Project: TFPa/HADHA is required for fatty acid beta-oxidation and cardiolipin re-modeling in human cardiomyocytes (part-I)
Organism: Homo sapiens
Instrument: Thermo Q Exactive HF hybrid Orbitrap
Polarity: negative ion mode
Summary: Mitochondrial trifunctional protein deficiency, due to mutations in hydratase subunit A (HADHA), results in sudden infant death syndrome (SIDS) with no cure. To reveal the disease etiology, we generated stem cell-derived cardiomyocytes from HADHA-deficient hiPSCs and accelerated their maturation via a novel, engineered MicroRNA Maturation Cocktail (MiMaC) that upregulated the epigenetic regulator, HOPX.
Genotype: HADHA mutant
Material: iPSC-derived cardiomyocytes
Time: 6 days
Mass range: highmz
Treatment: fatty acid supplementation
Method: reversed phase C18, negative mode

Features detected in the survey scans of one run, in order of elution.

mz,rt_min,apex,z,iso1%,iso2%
1505.921,8.77,1.1e5,-,-,-
1470.952,8.77,1.0e5,-,-,-
1507.920,8.77,9.1e4,-,-,-
1515.950,8.77,7.4e4,-,-,-
1611.978,8.77,5.7e4,1,91,-
1510.950,8.77,5.3e4,1,94,-
1597.957,8.77,4.3e4,-,-,-
1610.949,8.77,3.9e4,-,-,-
1436.000,8.77,3.9e4,-,-,-
1310.861,8.77,3.1e4,-,-,-
1409.980,8.77,2.8e4,-,-,-
1588.927,8.77,2.8e4,-,-,-
1696.939,8.77,2.7e4,-,-,-
1672.922,8.77,2.6e4,1,91,-
1698.936,8.77,2.3e4,-,-,-
1576.919,8.77,3.3e4,-,-,-
1606.980,8.77,2.6e4,-,-,-
1620.931,8.78,2.0e4,-,-,-
1458.468,8.78,2.4e4,-,-,-
1285.848,8.79,4.5e4,-,-,-
1509.926,8.79,3.5e4,-,-,-
1692.954,8.79,3.2e4,-,-,-
1425.383,8.79,2.8e4,1,67,-
1644.939,8.79,2.6e4,1,142,-
1547.899,8.79,2.6e4,-,-,-
1538.977,8.79,9.7e4,-,-,-
1625.976,8.79,7.6e4,-,-,-
1633.968,8.79,7.6e4,-,-,-
1590.902,8.79,6.1e4,-,-,-
1516.953,8.79,5.4e4,-,-,-
1569.941,8.79,5.3e4,-,-,-
1593.924,8.79,5.2e4,-,-,-
1706.970,8.79,4.8e4,-,-,-
1635.948,8.79,4.7e4,1,79,-
1436.998,8.79,4.3e4,-,-,-
1719.982,8.79,3.7e4,-,-,-
1695.947,8.79,3.4e4,-,-,-
1379.987,8.79,3.3e4,-,-,-
1528.923,8.79,3.0e4,-,-,-
1723.962,8.79,2.1e4,-,-,-
1617.927,8.79,9.6e4,-,-,-
1554.935,8.79,7.3e4,-,-,-
1409.360,8.79,3.7e4,1,138,-
1322.905,8.79,1.8e4,-,-,-
1655.952,8.80,5.0e4,1,80,-
1571.951,8.80,9.3e4,1,72,-
1567.941,8.80,7.0e4,-,-,-
1453.830,8.80,5.8e4,-,-,-
1699.942,8.80,4.8e4,-,-,-
1575.913,8.80,4.6e4,-,-,-
1451.661,8.80,4.6e4,-,-,-
1634.960,8.80,4.2e4,-,-,-
1607.940,8.80,4.1e4,1,95,-
1223.912,8.80,3.8e4,-,-,-
1517.958,8.80,3.6e4,-,-,-
1714.960,8.80,3.6e4,-,-,-
1548.909,8.80,3.5e4,-,-,-
1474.472,8.80,3.3e4,-,-,-
1410.987,8.80,3.3e4,-,-,-
1231.711,8.80,1.5e4,-,-,-
1640.000,8.81,9.9e4,-,-,-
1453.788,8.81,9.8e4,-,-,-
1530.038,8.81,9.8e4,-,-,-
1452.272,8.81,7.9e4,-,-,-
1451.719,8.81,7.4e4,-,-,-
1491.944,8.81,7.3e4,1,61,-
1284.846,8.81,6.8e4,-,-,-
1618.949,8.81,6.7e4,-,-,-
1513.970,8.81,6.5e4,1,102,-
1472.469,8.81,5.9e4,-,-,-
1653.946,8.81,5.5e4,-,-,-
1592.901,8.81,4.4e4,-,-,-
1661.971,8.81,4.3e4,-,-,-
1526.915,8.81,4.2e4,1,94,-
1626.967,8.81,4.1e4,-,-,-
1573.909,8.81,5.1e4,-,-,-
1436.977,8.81,5.0e4,-,-,-
1564.951,8.81,3.5e4,-,-,-
1490.940,8.82,1.1e5,-,-,-
1602.015,8.82,3.4e4,-,-,-
1722.965,8.82,2.8e4,-,-,-
1471.475,8.82,8.4e4,-,-,-
1552.937,8.82,7.0e4,-,-,-
1525.916,8.82,3.7e4,-,-,-
1563.958,8.83,4.7e4,-,-,-
1630.912,8.84,2.1e4,-,-,-
1705.972,8.84,5.3e4,-,-,-
1575.903,8.84,3.6e4,-,-,-
1484.984,8.84,2.8e4,-,-,-
1570.942,8.85,3.4e4,-,-,-
1474.469,8.85,2.8e4,-,-,-
1707.969,8.86,2.7e4,-,-,-
1615.940,8.86,9.4e4,-,-,-
1616.918,8.86,9.2e4,-,-,-
1600.010,8.86,6.6e4,1,98,-
1297.890,8.86,6.3e4,-,-,-
1574.907,8.86,6.1e4,-,-,-
1657.984,8.86,5.9e4,1,58,-
1619.935,8.86,5.5e4,-,-,-
1539.986,8.86,4.6e4,-,-,-
